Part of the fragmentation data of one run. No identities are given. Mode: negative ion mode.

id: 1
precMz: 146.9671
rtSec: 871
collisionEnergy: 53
data:
  - [58.7834, 4]
  - [59.1127, 3]
  - [61.9884, 100]
  - [63.6464, 4]
  - [82.0817, 5]
  - [91.9904, 7]
  - [92.6902, 4]

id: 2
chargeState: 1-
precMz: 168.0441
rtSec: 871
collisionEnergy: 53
data:
  - [50.5559, 3]
  - [78.9595, 100]
  - [92.4951, 3]
  - [115.3569, 3]

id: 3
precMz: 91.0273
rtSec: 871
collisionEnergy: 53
data:
  - [56.6880, 80]
  - [56.8227, 91]
  - [59.2732, 100]
  - [71.3049, 95]
  - [73.4021, 92]

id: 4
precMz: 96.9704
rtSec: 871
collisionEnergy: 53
data:
  - [54.0680, 2]
  - [71.9739, 3]
  - [78.9594, 100]
  - [79.9577, 19]

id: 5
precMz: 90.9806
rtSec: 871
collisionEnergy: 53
data:
  - [51.4119, 81]
  - [53.7273, 78]
  - [54.3631, 80]
  - [75.6362, 92]
  - [76.6505, 100]
  - [82.0732, 87]
  - [89.1584, 95]

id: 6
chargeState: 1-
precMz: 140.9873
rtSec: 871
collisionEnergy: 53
data:
  - [52.9443, 44]
  - [91.9902, 100]
  - [131.1056, 61]

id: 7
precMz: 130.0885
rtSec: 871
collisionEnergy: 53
data:
  - [61.9885, 100]
  - [88.0412, 69]
  - [91.9922, 48]
  - [130.0893, 48]

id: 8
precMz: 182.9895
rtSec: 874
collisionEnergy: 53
data:
  - [68.9958, 100]
  - [112.9870, 22]

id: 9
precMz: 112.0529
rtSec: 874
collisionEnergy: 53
data:
  - [55.5566, 2]
  - [56.7634, 3]
  - [61.3972, 2]
  - [62.4990, 2]
  - [64.3918, 2]
  - [64.7118, 2]
  - [65.7473, 2]
  - [67.8007, 2]
  - [71.5923, 2]
  - [112.0531, 100]

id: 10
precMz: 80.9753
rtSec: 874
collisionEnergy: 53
data:
  - [69.3741, 100]

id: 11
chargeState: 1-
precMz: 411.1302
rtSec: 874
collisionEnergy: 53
data:
  - [50.0469, 4]
  - [62.9744, 5]
  - [78.9595, 100]
  - [195.1141, 7]

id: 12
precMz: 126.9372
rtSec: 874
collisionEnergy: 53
data:
  - [52.4990, 19]
  - [63.3073, 20]
  - [66.1127, 20]
  - [66.9462, 19]
  - [79.5363, 25]
  - [82.9467, 100]
  - [91.9910, 53]

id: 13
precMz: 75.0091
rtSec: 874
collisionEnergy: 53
data:
  - [51.9535, 11]
  - [64.2103, 13]
  - [70.4158, 14]
  - [75.0091, 100]

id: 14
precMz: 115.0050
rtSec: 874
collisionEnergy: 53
data:
  - [91.9920, 100]
  - [93.8685, 43]
  - [105.1249, 50]

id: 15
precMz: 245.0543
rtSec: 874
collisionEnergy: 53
data:
  - [56.0684, 8]
  - [61.9884, 100]
  - [66.9712, 9]
  - [82.8969, 10]

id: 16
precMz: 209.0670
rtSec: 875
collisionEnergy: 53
data:
  - [50.9200, 49]
  - [68.0573, 51]
  - [91.9925, 100]
  - [137.1759, 56]

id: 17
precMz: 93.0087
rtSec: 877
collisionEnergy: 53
data:
  - [65.9653, 99]
  - [74.0401, 100]

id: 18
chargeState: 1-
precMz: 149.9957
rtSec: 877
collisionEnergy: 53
data:
  - [59.4287, 75]
  - [82.5372, 79]
  - [86.7381, 100]
  - [130.8837, 99]
  - [142.7169, 84]

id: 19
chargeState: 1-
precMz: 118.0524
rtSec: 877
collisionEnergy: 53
data:
  - [72.0093, 51]
  - [74.0250, 100]
  - [91.9906, 50]
  - [100.8600, 22]
  - [118.0525, 32]

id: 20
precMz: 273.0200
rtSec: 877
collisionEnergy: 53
data:
  - [52.3147, 20]
  - [55.0909, 21]
  - [58.2708, 19]
  - [60.2531, 19]
  - [68.9962, 100]
  - [75.4570, 21]
  - [89.0256, 47]
  - [91.9936, 41]
  - [97.6806, 22]
  - [235.4940, 23]

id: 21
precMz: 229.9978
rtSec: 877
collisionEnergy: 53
data:
  - [52.0270, 9]
  - [68.9959, 100]
  - [69.9993, 33]
  - [78.9595, 33]
  - [80.9638, 30]
  - [91.9876, 29]
  - [91.9939, 45]
  - [101.0607, 18]
  - [112.9874, 16]
  - [113.9909, 16]
  - [153.8025, 14]

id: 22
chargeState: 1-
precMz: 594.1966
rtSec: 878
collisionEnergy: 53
data:
  - [63.0012, 14]
  - [78.9593, 100]
  - [91.9895, 19]
  - [144.0753, 16]
  - [354.0056, 19]
  - [555.9927, 20]

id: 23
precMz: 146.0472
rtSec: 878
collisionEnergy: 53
data:
  - [67.2265, 34]
  - [70.2818, 31]
  - [81.3634, 33]
  - [91.9908, 100]
  - [95.2933, 39]
  - [106.7525, 34]
  - [108.2931, 42]
  - [113.6725, 38]

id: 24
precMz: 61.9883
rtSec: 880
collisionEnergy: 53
data:
  - [61.9884, 100]

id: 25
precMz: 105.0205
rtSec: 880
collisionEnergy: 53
data:
  - [59.0138, 100]
  - [86.9015, 22]
  - [91.9923, 22]
  - [105.0207, 40]

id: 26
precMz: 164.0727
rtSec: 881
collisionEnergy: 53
data:
  - [54.9243, 70]
  - [55.2910, 71]
  - [81.6541, 85]
  - [85.0300, 77]
  - [89.7886, 72]
  - [103.1104, 100]

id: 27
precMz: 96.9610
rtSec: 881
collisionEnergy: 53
data:
  - [51.1022, 3]
  - [61.7782, 3]
  - [78.9595, 100]
  - [79.9580, 25]
  - [81.4832, 4]
  - [84.4741, 3]
  - [96.9611, 90]

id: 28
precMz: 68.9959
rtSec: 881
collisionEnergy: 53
data:
  - [52.0482, 100]
  - [55.7180, 93]
  - [57.9355, 97]

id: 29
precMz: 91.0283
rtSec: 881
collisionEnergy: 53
data:
  - [65.1284, 90]
  - [69.0083, 71]
  - [71.1614, 90]
  - [73.4711, 93]
  - [76.4616, 99]
  - [79.0340, 81]
  - [80.2718, 100]
  - [80.4801, 73]
  - [80.8101, 79]

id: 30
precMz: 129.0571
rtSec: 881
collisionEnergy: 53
data:
  - [56.2851, 47]
  - [69.4206, 43]
  - [84.9438, 100]
  - [89.8007, 52]
  - [107.5849, 49]

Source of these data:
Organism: Mus musculus
Instrument: Thermo Q Exactive Orbitrap
Sample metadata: time: 4 h after injection; dose: 3 µg per mouse; treatment: intracerebroventricular leptin; material: duodenum intestinal content; sample source: Intestinal content; treatment group: Leptin
Data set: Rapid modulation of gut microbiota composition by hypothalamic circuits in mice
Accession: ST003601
